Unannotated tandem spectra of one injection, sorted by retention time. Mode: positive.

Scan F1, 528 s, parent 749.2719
98.9847 ... 105, 118.0508 ... 112, 184.0744 ... 416, 184.0959 ... 105, 185.0858 ... 116, 186.1010 ... 120, 219.1230 ... 122, 260.9571 ... 122, 326.1474 ... 108, 402.8846 ... 108, 421.2440 ... 114, 553.2493 ... 125, 554.2592 ... 226, 563.5609 ... 105, 603.3126 ... 106, 654.9733 ... 106, 691.3080 ... 1000, 691.4044 ... 106, 692.3110 ... 190, 692.3979 ... 141, 694.3257 ... 125, 747.5626 ... 118

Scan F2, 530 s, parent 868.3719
83.9370 ... 85, 132.9883 ... 81, 135.0017 ... 79, 164.9289 ... 85, 181.1181 ... 92, 184.0785 ... 150, 185.0126 ... 81, 201.1855 ... 88, 220.0600 ... 85, 226.9457 ... 115, 234.0804 ... 82, 258.8135 ... 79, 269.0473 ... 82, 337.1050 ... 1000, 338.1028 ... 118, 508.8298 ... 93, 553.2529 ... 818, 554.2635 ... 502, 555.2664 ... 145, 560.9314 ... 86, 606.5521 ... 83, 691.3109 ... 150

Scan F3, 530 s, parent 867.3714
87.0431 ... 80, 97.0972 ... 82, 226.9538 ... 116, 240.1657 ... 84, 302.0058 ... 84, 319.2772 ... 103, 332.8304 ... 88, 337.1035 ... 1000, 338.1068 ... 281, 339.1048 ... 156, 354.0700 ... 91, 362.8884 ... 79, 420.1694 ... 144, 450.3560 ... 90, 532.2584 ... 79, 532.8732 ... 86, 553.2544 ... 890, 553.3463 ... 95, 553.4752 ... 79, 554.2625 ... 415, 555.2587 ... 114, 657.0668 ... 79

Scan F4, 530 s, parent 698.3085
129.0520 ... 85, 133.0823 ... 102, 138.1285 ... 79, 165.1121 ... 105, 166.0983 ... 175, 177.1133 ... 83, 250.1753 ... 124, 310.2102 ... 75, 314.0207 ... 76, 349.2834 ... 115, 365.1223 ... 79, 368.2932 ... 83, 380.8854 ... 89, 419.2054 ... 111, 420.1722 ... 83, 459.3013 ... 76, 477.8598 ... 135, 496.1125 ... 85, 513.2202 ... 75, 553.2587 ... 1000, 554.2617 ... 331, 571.3228 ... 85

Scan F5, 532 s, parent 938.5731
45.0465 ... 71, 109.0542 ... 69, 140.0722 ... 61, 177.8955 ... 74, 206.1475 ... 111, 221.1766 ... 117, 226.9476 ... 67, 234.0379 ... 61, 236.1596 ... 184, 250.1789 ... 237, 266.1736 ... 118, 406.2978 ... 105, 409.3309 ... 62, 445.2536 ... 61, 516.9741 ... 65, 528.3218 ... 64, 553.1200 ... 80, 553.2574 ... 1000, 554.1958 ... 72, 554.2617 ... 360, 555.2618 ... 174, 691.3062 ... 69

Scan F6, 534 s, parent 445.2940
95.0048 ... 88, 107.0518 ... 76, 164.1181 ... 107, 181.0485 ... 123, 188.0288 ... 87, 193.1967 ... 123, 210.1220 ... 74, 211.1260 ... 87, 217.1093 ... 96, 255.1202 ... 72, 260.0334 ... 97, 277.1051 ... 69, 288.9906 ... 79, 333.1651 ... 209, 335.1737 ... 103, 389.2283 ... 108, 390.2264 ... 83, 417.3247 ... 78, 427.2018 ... 79, 442.2760 ... 150, 443.2339 ... 114, 445.2915 ... 1000

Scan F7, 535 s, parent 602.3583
111.0833 ... 68, 162.1022 ... 57, 166.0209 ... 415, 167.0258 ... 57, 203.1413 ... 67, 219.1726 ... 427, 220.1793 ... 117, 229.1228 ... 85, 246.1542 ... 91, 247.1417 ... 63, 252.1474 ... 53, 274.1440 ... 62, 292.1537 ... 77, 384.1871 ... 236, 385.1880 ... 99, 413.1522 ... 66, 430.2171 ... 53, 482.3284 ... 73, 485.2787 ... 55, 542.3399 ... 113, 543.3607 ... 94, 602.3589 ... 1000

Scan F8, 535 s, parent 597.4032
79.0581 ... 41, 106.0177 ... 40, 132.0203 ... 45, 174.0533 ... 45, 175.0723 ... 46, 176.0601 ... 44, 187.0705 ... 42, 191.0721 ... 47, 203.1438 ... 85, 219.1261 ... 40, 219.1751 ... 1000, 220.1783 ... 284, 221.1827 ... 42, 228.1357 ... 119, 246.1481 ... 52, 256.1324 ... 102, 265.1435 ... 42, 270.0491 ... 45, 274.1436 ... 110, 274.1770 ... 44, 292.1536 ... 304, 366.2258 ... 54

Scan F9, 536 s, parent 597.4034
139.0247 ... 89, 145.0635 ... 99, 168.9432 ... 100, 174.1023 ... 111, 201.1233 ... 100, 203.1447 ... 150, 208.8703 ... 91, 219.1748 ... 1000, 220.1776 ... 164, 228.1390 ... 102, 246.1466 ... 183, 256.1276 ... 88, 274.1443 ... 218, 275.1561 ... 91, 287.1786 ... 88, 292.1535 ... 333, 294.1294 ... 91, 319.2131 ... 99, 348.2253 ... 97, 366.2169 ... 92, 485.2842 ... 92, 595.3271 ... 89

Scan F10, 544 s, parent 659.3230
176.0628 ... 104, 177.0719 ... 78, 177.1169 ... 74, 219.0881 ... 78, 224.0205 ... 76, 226.9577 ... 74, 243.0611 ... 60, 244.9801 ... 68, 300.7995 ... 60, 316.8665 ... 72, 327.2258 ... 66, 331.0703 ... 79, 355.1857 ... 67, 445.1906 ... 65, 455.3267 ... 82, 484.1248 ... 62, 504.2932 ... 61, 523.3076 ... 61, 595.4246 ... 68, 605.3270 ... 94, 639.3490 ... 73, 659.3218 ... 1000

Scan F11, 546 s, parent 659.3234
90.9719 ... 128, 134.0910 ... 140, 134.9995 ... 146, 165.0515 ... 146, 184.8867 ... 144, 227.1435 ... 117, 229.1071 ... 140, 302.7976 ... 115, 332.9611 ... 126, 360.1445 ... 135, 360.7672 ... 135, 375.3126 ... 126, 395.0948 ... 167, 417.1949 ... 149, 423.7740 ... 122, 425.0927 ... 135, 440.0132 ... 137, 442.9077 ... 133, 481.2119 ... 126, 494.2813 ... 115, 527.2120 ... 131, 659.3242 ... 1000

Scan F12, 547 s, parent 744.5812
89.0627 ... 158, 98.9868 ... 110, 125.9009 ... 123, 128.9549 ... 149, 133.0869 ... 141, 140.9039 ... 117, 184.0740 ... 1000, 242.8039 ... 158, 292.9240 ... 115, 330.9583 ... 115, 337.1128 ... 125, 337.9162 ... 123, 381.2875 ... 113, 397.0293 ... 143, 418.7433 ... 125, 422.8210 ... 117, 423.3649 ... 113, 433.3584 ... 134, 517.2227 ... 113, 577.3734 ... 147, 596.3126 ... 151, 605.5558 ... 197

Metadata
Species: Homo sapiens
MS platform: maXis
Study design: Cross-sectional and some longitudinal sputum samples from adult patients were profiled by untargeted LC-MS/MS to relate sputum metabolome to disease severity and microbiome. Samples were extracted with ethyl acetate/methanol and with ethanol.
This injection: material: mouth rinse; method: C18 reversed-phase, positive ESI, maXis qTOF
Data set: Cross Sectional CF Sputum Samples
